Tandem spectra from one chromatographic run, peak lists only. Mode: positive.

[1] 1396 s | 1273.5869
# DOMINANT, 70-100%
637.314
# MAJOR, 30-70%
581.234
# MINOR, 10-30%
525.260
# TRACE, 0-10%
638.329

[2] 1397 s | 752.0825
# DOMINANT, 70-100%
143.068
# MAJOR, 30-70%
115.074
# MINOR, 10-30%
171.063
# TRACE, 0-10%
114.090 / 125.059 / 304.259 / 525.156 / 647.038

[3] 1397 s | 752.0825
# DOMINANT, 70-100%
735.123
# MINOR, 10-30%
171.098 / 697.138
# TRACE, 0-10%
432.075 / 616.318 / 637.054 / 653.599 / 693.202 / 720.044 / 731.791 / 733.280

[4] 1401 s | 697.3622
# DOMINANT, 70-100%
581.235
# MAJOR, 30-70%
393.080 / 525.174
# MINOR, 10-30%
337.020 / 469.103
# TRACE, 0-10%
94.089 / 151.884 / 176.102 / 183.789 / 239.042 / 246.892 / 258.108 / 341.150 / 409.197 / 509.124 / 511.230 / 523.726 / 526.153 / 532.564 / 537.681 / 637.302 / 659.273 / 694.917

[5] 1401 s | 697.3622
# DOMINANT, 70-100%
221.115 / 227.183 / 492.289 / 659.442 / 660.306
# MAJOR, 30-70%
296.110 / 514.936 / 577.534 / 599.590 / 617.716 / 641.386 / 669.436 / 679.312 / 680.722
# MINOR, 10-30%
306.297 / 622.566 / 681.600 / 692.153

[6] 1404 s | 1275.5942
# DOMINANT, 70-100%
638.371
# MAJOR, 30-70%
582.372 / 637.390 / 639.349
# MINOR, 10-30%
525.334 / 526.395 / 581.301 / 583.338
# TRACE, 0-10%
413.095 / 469.408 / 527.323

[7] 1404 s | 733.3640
# DOMINANT, 70-100%
700.445 / 715.452 / 724.205
# MAJOR, 30-70%
170.102 / 176.093 / 184.161 / 529.645 / 533.470 / 614.598 / 673.823 / 675.450 / 676.366 / 716.725
# MINOR, 10-30%
624.397 / 642.861 / 677.600 / 689.423 / 712.857 / 717.371

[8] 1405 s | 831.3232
# DOMINANT, 70-100%
184.071
# MINOR, 10-30%
525.151 / 581.225
# TRACE, 0-10%
141.901 / 143.091 / 185.076 / 201.019 / 207.787 / 218.087 / 231.176 / 319.195 / 463.771 / 526.155 / 575.040 / 699.227 / 751.846

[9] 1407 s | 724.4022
# DOMINANT, 70-100%
612.253 / 663.700 / 680.626 / 691.254 / 715.035
# MAJOR, 30-70%
342.320 / 364.321 / 661.693 / 665.848 / 681.782 / 708.294 / 719.265
# MINOR, 10-30%
420.332 / 467.573 / 526.167 / 535.842 / 707.255

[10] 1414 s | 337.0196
# DOMINANT, 70-100%
163.065
# MAJOR, 30-70%
141.028 / 159.043 / 174.940 / 239.099
# MINOR, 10-30%
151.094 / 181.065 / 227.042 / 255.016 / 257.150
# TRACE, 0-10%
128.131 / 131.172 / 185.055 / 187.092 / 211.056 / 221.091 / 266.990 / 306.974 / 319.113

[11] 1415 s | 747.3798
# DOMINANT, 70-100%
184.064 / 662.335
# MAJOR, 30-70%
659.429 / 720.295 / 728.726
# MINOR, 10-30%
185.164 / 482.400 / 489.355 / 524.558 / 564.814 / 574.300 / 652.032 / 660.455 / 688.889 / 719.626 / 729.505
# TRACE, 0-10%
392.357 / 463.365 / 566.420 / 703.572 / 718.554 / 732.328

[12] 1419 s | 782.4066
# DOMINANT, 70-100%
723.558
# MAJOR, 30-70%
311.263 / 662.383 / 754.367 / 764.599
# MINOR, 10-30%
301.018 / 423.705 / 492.271 / 552.503 / 556.437 / 599.554 / 667.467 / 678.261 / 722.194 / 770.109 / 778.759
# TRACE, 0-10%
183.917 / 428.517 / 660.287 / 710.269

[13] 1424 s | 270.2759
# DOMINANT, 70-100%
270.276
# MAJOR, 30-70%
158.152
# TRACE, 0-10%
229.921 / 239.917

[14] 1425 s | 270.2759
# DOMINANT, 70-100%
158.169
# TRACE, 0-10%
74.071 / 159.147 / 172.055 / 196.111 / 197.139 / 211.265 / 213.052 / 228.132 / 234.220 / 235.078 / 252.287 / 253.148

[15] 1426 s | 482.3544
# DOMINANT, 70-100%
104.139
# MAJOR, 30-70%
341.352 / 465.412
# MINOR, 10-30%
464.370
# TRACE, 0-10%
184.133 / 283.188 / 299.245 / 320.239 / 325.161 / 350.214 / 366.105 / 382.209 / 394.333 / 405.447 / 419.723 / 421.154 / 422.398 / 423.225 / 424.486 / 426.043 / 436.421 / 447.259 / 454.396 / 478.260

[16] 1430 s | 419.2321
# DOMINANT, 70-100%
297.090
# MAJOR, 30-70%
221.047
# MINOR, 10-30%
117.009 / 193.016
# TRACE, 0-10%
181.098 / 219.059 / 275.040 / 401.228

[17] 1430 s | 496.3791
# DOMINANT, 70-100%
104.106
# MAJOR, 30-70%
133.084
# MINOR, 10-30%
184.071
# TRACE, 0-10%
124.998 / 177.110 / 283.171 / 364.015

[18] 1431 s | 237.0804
# DOMINANT, 70-100%
116.967
# MAJOR, 30-70%
195.034
# MINOR, 10-30%
134.977
# TRACE, 0-10%
152.987

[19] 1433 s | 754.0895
# DOMINANT, 70-100%
737.114
# MAJOR, 30-70%
564.332 / 736.385
# MINOR, 10-30%
655.569 / 695.407 / 710.256 / 735.425
# TRACE, 0-10%
172.023 / 305.282 / 311.177 / 341.879 / 361.289 / 369.136 / 373.763 / 390.302 / 392.408 / 393.293 / 475.766 / 536.255 / 547.251 / 548.383 / 549.329 / 613.196 / 639.753 / 643.311 / 656.495 / 659.595 / 669.233 / 693.482 / 694.487 / 696.187 / 698.366 / 711.473 / 715.613 / 744.777 / 745.532

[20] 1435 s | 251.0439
# DOMINANT, 70-100%
233.112
# MAJOR, 30-70%
174.973
# MINOR, 10-30%
215.042 / 223.239
# TRACE, 0-10%
95.044 / 99.056 / 108.988 / 117.140 / 123.103 / 125.020 / 129.133 / 137.108 / 149.150 / 163.116 / 189.217 / 191.128 / 205.122 / 207.074 / 209.141 / 233.891

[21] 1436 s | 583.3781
# DOMINANT, 70-100%
219.171
# MAJOR, 30-70%
527.179
# MINOR, 10-30%
395.086 / 526.177
# TRACE, 0-10%
163.109 / 337.019 / 338.023 / 339.024 / 393.081 / 394.085 / 470.116 / 471.117

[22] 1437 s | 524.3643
# DOMINANT, 70-100%
184.071
# MINOR, 10-30%
104.106 / 524.364
# TRACE, 0-10%
506.354

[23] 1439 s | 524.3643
# DOMINANT, 70-100%
506.392
# MAJOR, 30-70%
184.044 / 469.161
# TRACE, 0-10%
317.284 / 507.373

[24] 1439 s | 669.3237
# DOMINANT, 70-100%
369.178
# MAJOR, 30-70%
181.024 / 313.116 / 557.198
# MINOR, 10-30%
189.029 / 227.044 / 245.090 / 283.106 / 613.260
# TRACE, 0-10%
147.115 / 175.013 / 239.045 / 241.059 / 257.054 / 295.106 / 297.122 / 327.132 / 383.194 / 501.137 / 669.323

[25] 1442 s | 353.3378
# DOMINANT, 70-100%
109.100 / 123.115
# MAJOR, 30-70%
95.085 / 97.100 / 111.116 / 137.131 / 151.146 / 191.177
# MINOR, 10-30%
125.131 / 127.110 / 135.115 / 149.131 / 163.146 / 165.162 / 177.162 / 193.193 / 353.339
# TRACE, 0-10%
107.084 / 113.095 / 121.100 / 125.095 / 139.147 / 141.126 / 167.141 / 179.177 / 205.193 / 207.208 / 219.208 / 221.223 / 233.223 / 247.239 / 275.269 / 317.316 / 335.234

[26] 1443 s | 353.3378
# DOMINANT, 70-100%
109.095 / 151.039 / 193.100 / 317.309 / 335.332
# MAJOR, 30-70%
123.044 / 137.143 / 165.138 / 191.098
# MINOR, 10-30%
95.073 / 111.024 / 125.092 / 127.068 / 139.131 / 149.056 / 153.171 / 177.208 / 179.187 / 205.162 / 211.260 / 233.265 / 261.226 / 275.287 / 291.240 / 293.194 / 309.292
# TRACE, 0-10%
81.105 / 135.145 / 163.204 / 209.146 / 219.151 / 221.252 / 247.295 / 265.147 / 287.351 / 336.136

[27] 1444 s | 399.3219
# DOMINANT, 70-100%
381.306
# MAJOR, 30-70%
299.147
# MINOR, 10-30%
255.166 / 269.139 / 271.193 / 309.271 / 363.288
# TRACE, 0-10%
97.136 / 109.110 / 127.138 / 177.133 / 191.161 / 199.066 / 201.162 / 203.200 / 217.183 / 229.179 / 231.179 / 253.197 / 257.241 / 273.208 / 281.161 / 283.285 / 285.259 / 295.155 / 297.255 / 301.255 / 307.346 / 310.333 / 311.251 / 325.281 / 339.268 / 341.264

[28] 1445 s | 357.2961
# DOMINANT, 70-100%
357.296
# MINOR, 10-30%
101.059 / 115.038 / 296.291 / 316.854
# TRACE, 0-10%
95.084 / 97.100 / 109.100 / 117.053 / 117.070 / 121.084 / 123.116 / 135.969 / 137.131 / 151.147 / 167.083 / 169.877 / 191.083 / 214.037 / 223.072 / 227.922 / 239.233 / 255.133 / 257.243 / 267.964 / 268.994 / 279.132 / 279.775 / 285.008 / 287.003 / 298.844 / 301.117 / 307.149 / 309.274 / 326.849 / 339.256

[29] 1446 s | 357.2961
# DOMINANT, 70-100%
339.317
# MAJOR, 30-70%
245.286 / 269.028 / 309.311
# MINOR, 10-30%
83.081 / 183.165 / 223.024 / 234.078 / 237.204 / 239.254 / 257.199 / 267.039 / 297.200 / 298.158 / 299.104 / 310.211 / 311.241 / 315.121 / 340.178 / 341.245
# TRACE, 0-10%
109.102 / 113.129 / 156.042 / 216.992 / 227.140 / 271.089 / 273.180 / 274.943 / 279.226 / 282.306 / 283.161 / 292.128 / 301.121 / 321.174 / 330.096 / 341.955

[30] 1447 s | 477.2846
# DOMINANT, 70-100%
459.354 / 460.350
# MAJOR, 30-70%
373.234
# MINOR, 10-30%
301.288 / 357.149 / 389.308 / 392.230 / 417.226 / 418.941 / 421.211 / 433.342 / 435.149 / 469.231
# TRACE, 0-10%
123.083 / 207.083 / 210.270 / 213.003 / 219.271 / 295.240 / 300.352 / 325.161 / 353.334 / 371.338 / 375.310 / 379.276 / 383.316 / 392.888 / 396.259 / 404.452 / 415.024 / 416.495 / 420.264 / 440.449 / 441.397 / 442.360 / 468.310

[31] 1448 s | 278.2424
# DOMINANT, 70-100%
260.211
# MAJOR, 30-70%
218.221
# MINOR, 10-30%
104.024 / 137.039 / 172.118 / 204.100 / 217.137 / 218.899 / 250.097 / 261.212
# TRACE, 0-10%
135.917 / 139.098 / 156.121 / 162.125 / 192.785 / 222.031 / 232.216

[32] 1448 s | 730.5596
# DOMINANT, 70-100%
133.084
# MAJOR, 30-70%
184.071
# MINOR, 10-30%
117.089 / 177.110 / 330.956
# TRACE, 0-10%
97.100 / 111.116 / 131.068 / 175.095 / 191.140 / 221.136 / 299.293 / 339.286 / 390.030

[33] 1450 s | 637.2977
# DOMINANT, 70-100%
581.235
# MAJOR, 30-70%
525.173
# MINOR, 10-30%
393.081 / 637.296
# TRACE, 0-10%
337.019 / 469.112

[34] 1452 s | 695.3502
# DOMINANT, 70-100%
635.227
# MAJOR, 30-70%
610.243 / 677.515
# MINOR, 10-30%
335.368 / 396.126 / 415.056 / 539.134 / 596.512 / 597.605 / 619.596 / 621.164 / 637.826 / 660.529 / 663.699 / 678.389 / 686.711
# TRACE, 0-10%
184.039 / 392.966 / 411.146 / 417.237 / 439.105 / 505.421 / 519.599 / 521.534 / 537.483 / 549.505 / 557.633 / 583.616 / 623.296 / 630.965 / 633.581 / 636.447 / 639.202 / 651.365 / 659.433 / 676.610

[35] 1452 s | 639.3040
# DOMINANT, 70-100%
583.241
# MAJOR, 30-70%
527.179
# MINOR, 10-30%
526.176 / 582.238 / 639.303
# TRACE, 0-10%
337.019 / 338.022 / 339.025 / 393.081 / 394.085 / 395.086 / 470.115 / 471.116 / 525.172

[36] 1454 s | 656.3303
# DOMINANT, 70-100%
638.438 / 639.518
# MINOR, 10-30%
469.492 / 571.387 / 596.533 / 597.611 / 600.477 / 612.496
# TRACE, 0-10%
257.183 / 309.343 / 325.343 / 382.215 / 383.189 / 400.302 / 413.308 / 427.229 / 456.462 / 466.373 / 468.402 / 470.296 / 482.590 / 509.356 / 510.676 / 515.586 / 519.412 / 544.424 / 555.124 / 561.472 / 582.558 / 594.213 / 595.272 / 599.388 / 603.308 / 604.545 / 620.440 / 647.249

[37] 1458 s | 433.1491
# DOMINANT, 70-100%
98.983
# MINOR, 10-30%
208.950 / 210.947 / 433.148
# TRACE, 0-10%
212.944 / 244.994 / 320.915 / 321.024 / 322.912 / 377.088

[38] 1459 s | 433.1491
# DOMINANT, 70-100%
320.898 / 322.923
# MAJOR, 30-70%
377.095
# MINOR, 10-30%
318.914
# TRACE, 0-10%
208.942 / 210.884 / 213.020 / 321.893 / 373.217 / 415.411

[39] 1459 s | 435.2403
# DOMINANT, 70-100%
379.177
# MAJOR, 30-70%
98.983
# TRACE, 0-10%
124.998 / 184.071 / 210.947 / 281.299 / 323.115 / 435.242

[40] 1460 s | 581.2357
# DOMINANT, 70-100%
581.235
# MAJOR, 30-70%
525.173
# MINOR, 10-30%
337.019 / 393.082 / 469.111
# TRACE, 0-10%
147.115 / 239.044 / 295.106

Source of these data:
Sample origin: Homo sapiens
Instrument: LTQ Orbitrap Velos
Sample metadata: method: lipidomics LC-MS/MS, positive mode, C18 column, LTQ Orbitrap Velos; material: cultured lung cells, lipid extract; extract: MPLEx chloroform/methanol, organic phase (lipids); treatment: mock infection; time: 48 h; strain: Calu-3
Data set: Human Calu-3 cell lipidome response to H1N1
